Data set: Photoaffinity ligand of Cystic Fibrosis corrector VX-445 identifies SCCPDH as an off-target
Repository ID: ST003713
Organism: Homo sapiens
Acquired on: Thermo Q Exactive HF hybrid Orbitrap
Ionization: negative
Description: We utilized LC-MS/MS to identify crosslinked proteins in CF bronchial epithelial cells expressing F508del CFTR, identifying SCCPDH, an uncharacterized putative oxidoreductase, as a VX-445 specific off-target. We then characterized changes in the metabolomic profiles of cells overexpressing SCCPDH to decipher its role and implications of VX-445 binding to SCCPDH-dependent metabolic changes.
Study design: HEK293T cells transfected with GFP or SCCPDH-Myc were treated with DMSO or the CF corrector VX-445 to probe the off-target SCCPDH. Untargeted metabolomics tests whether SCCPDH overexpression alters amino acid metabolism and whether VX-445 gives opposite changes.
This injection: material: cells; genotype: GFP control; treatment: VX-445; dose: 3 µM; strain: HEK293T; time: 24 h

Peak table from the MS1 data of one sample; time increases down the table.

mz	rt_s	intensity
197.807	114	5.2e4
173.045	114	3.1e4
216.877	114	9.2e4
201.996	114	8.9e4
257.028	115	6.2e4
246.894	115	3.1e4
134.865	115	6.5e4
185.006	115	3.2e4
245.903	115	4.5e4
495.028	115	2.9e4
134.864	116	9.9e4
300.926	116	3.3e4
491.017	116	2.4e4
288.965	116	2.2e4
395.014	116	2.2e4
208.984	116	2.2e4
220.987	116	2.2e4
132.867	116	1.7e5
296.930	116	2.8e4
158.082	116	1.7e5
233.934	116	1.1e5
171.066	116	8.1e4
146.987	116	4.6e4
218.988	116	4.0e4
371.015	116	3.3e4
186.905	116	2.3e4
236.093	116	9.2e4
298.930	116	8.7e4
178.050	117	7.2e4
245.903	117	7.1e4
116.071	117	2.6e4
216.944	117	8.3e4
513.019	117	3.7e4
269.005	117	2.4e4
445.012	117	2.3e4
243.905	117	2.7e4
127.076	117	2.6e4
501.000	117	2.4e4
231.943	117	3.9e4
411.010	117	2.5e4
